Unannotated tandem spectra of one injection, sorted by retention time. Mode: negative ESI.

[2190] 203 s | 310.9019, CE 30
  292.8915 558
  274.8809 999

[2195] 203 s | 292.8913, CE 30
  292.8914 221
  274.8809 999
  232.9244 200

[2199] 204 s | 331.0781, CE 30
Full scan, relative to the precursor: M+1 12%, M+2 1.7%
  243.0620 32
  232.9245 100
  87.0077 999

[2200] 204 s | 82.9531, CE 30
  82.9531 999
  66.9581 40

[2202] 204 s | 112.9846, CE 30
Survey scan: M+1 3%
  112.9845 85
  85.0284 37
  68.9947 999

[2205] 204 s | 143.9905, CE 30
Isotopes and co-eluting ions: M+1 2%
  121.1175 89
  61.9873 999

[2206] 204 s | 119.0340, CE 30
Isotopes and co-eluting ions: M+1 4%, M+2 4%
  95.5066 94
  94.0288 179
  83.4451 92
  79.9563 999
  63.6604 87
  61.9873 91
  50.7265 88

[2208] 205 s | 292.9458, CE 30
  274.8808 999
  232.9244 203

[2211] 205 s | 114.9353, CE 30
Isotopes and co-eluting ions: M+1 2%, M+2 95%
  114.9353 999
  97.9303 12
  97.0284 9
  71.0491 62
  59.0127 5

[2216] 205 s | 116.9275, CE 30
  116.9275 999
  99.9248 106
  73.0284 13
  71.0491 15
  59.0127 56

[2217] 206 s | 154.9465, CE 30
  154.9465 238
  59.0127 999

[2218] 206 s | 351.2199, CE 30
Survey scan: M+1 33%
  351.2178 546
  332.8465 65
  292.8922 31
  274.8816 37
  273.1949 159
  269.2492 63
  269.2124 34
  255.2328 999
  154.9955 37
  137.0347 51
  61.9872 33

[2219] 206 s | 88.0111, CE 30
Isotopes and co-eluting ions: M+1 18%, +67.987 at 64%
  88.0111 999
  82.0481 50
  72.0128 48
  62.0081 51
  60.0161 65

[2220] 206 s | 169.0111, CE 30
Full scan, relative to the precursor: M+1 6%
  87.0077 999

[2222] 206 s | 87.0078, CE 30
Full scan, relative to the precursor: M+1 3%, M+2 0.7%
  87.0077 999
  59.0128 44
  52.7048 32
  50.5506 29

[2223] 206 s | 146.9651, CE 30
  61.9872 999

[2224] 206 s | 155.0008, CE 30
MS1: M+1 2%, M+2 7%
  59.0127 999

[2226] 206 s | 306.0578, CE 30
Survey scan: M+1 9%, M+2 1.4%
  61.9872 999

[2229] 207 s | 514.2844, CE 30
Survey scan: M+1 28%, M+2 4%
  514.2843 999

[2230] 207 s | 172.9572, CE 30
  172.9572 139
  154.9466 999

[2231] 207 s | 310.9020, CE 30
  292.8914 547
  274.8808 999

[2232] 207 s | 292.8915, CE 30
  292.8914 230
  274.8809 999
  232.9245 203

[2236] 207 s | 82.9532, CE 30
  82.9531 999
  66.9581 36

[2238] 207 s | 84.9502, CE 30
  84.9501 999
  68.9552 31

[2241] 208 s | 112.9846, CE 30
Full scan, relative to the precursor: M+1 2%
  112.9845 100
  68.9947 999

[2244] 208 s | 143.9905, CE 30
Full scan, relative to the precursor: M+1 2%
  62.0261 52
  61.9872 999

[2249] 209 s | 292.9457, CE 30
  274.8809 999
  232.9245 189

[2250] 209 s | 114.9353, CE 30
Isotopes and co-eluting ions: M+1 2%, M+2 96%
  114.9354 999
  97.9304 7
  97.0285 13
  71.0492 71

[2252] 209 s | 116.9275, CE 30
  116.9277 999
  99.9247 101
  73.0284 20
  71.0491 16
  59.0127 32

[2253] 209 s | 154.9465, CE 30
  154.9465 273
  59.0127 999

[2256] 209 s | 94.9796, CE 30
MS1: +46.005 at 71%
  94.9797 690
  79.9564 66
  76.9690 999

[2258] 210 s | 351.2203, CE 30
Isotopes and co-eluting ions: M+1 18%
  351.2179 498
  332.8448 101
  292.8921 37
  274.8815 47
  273.1949 183
  269.2491 53
  269.2131 42
  255.2329 999
  154.9958 37
  137.0350 41
  133.0135 41

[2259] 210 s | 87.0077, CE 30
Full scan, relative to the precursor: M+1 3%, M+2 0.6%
  87.0078 999
  80.1452 38
  77.4709 29
  62.7641 27
  59.0128 37
  58.5037 26
  52.7881 26

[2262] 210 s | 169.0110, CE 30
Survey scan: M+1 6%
  87.0077 999

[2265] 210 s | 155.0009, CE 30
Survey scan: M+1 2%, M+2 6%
  59.0127 999

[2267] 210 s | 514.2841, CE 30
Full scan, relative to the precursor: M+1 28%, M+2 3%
  514.2844 999

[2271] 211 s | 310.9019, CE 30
  292.8914 545
  274.8808 999

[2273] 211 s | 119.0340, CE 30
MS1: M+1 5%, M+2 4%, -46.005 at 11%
  100.0255 110
  79.9563 999
  61.9872 161

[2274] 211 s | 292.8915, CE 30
  292.8914 253
  274.8808 999
  232.9243 208

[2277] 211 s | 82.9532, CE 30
  82.9531 999
  66.9581 36

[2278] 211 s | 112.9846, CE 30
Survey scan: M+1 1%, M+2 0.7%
  112.9845 90
  85.0284 35
  68.9947 999

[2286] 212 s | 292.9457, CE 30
  274.8808 999
  232.9244 198

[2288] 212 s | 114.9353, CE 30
  114.9353 999
  97.9303 11
  97.0285 12
  71.0491 80
  59.0127 6

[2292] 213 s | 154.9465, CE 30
  154.9465 254
  59.0127 999

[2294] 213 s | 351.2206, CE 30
  351.2177 495
  332.8450 80
  292.8914 45
  274.8820 39
  273.1948 320
  269.2481 72
  269.2127 48
  255.2329 999
  154.9955 51
  137.0349 92

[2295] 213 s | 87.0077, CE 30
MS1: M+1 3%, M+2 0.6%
  87.0078 999
  84.8872 34
  80.8852 35
  60.9857 31
  59.0127 55
  58.0048 32

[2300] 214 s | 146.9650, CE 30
  146.9651 34
  61.9872 999
  57.9746 50

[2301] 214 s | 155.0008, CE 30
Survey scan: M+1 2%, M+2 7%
  59.0127 999

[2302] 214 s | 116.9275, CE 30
  116.9277 999
  99.9248 100
  73.0284 18
  71.0492 14
  59.0127 14

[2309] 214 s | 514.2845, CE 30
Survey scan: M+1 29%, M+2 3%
  514.2844 999
  513.5277 5

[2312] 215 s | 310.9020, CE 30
  292.8914 588
  274.8809 999

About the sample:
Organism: Mus musculus
Mass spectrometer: Thermo Q Exactive HF-X Orbitrap
Material: Liver
Genotype: wild type
Method: HILIC negative mode
Extract: acetonitrile/methanol/water 4/4/2
Treatment: fed (control)
Run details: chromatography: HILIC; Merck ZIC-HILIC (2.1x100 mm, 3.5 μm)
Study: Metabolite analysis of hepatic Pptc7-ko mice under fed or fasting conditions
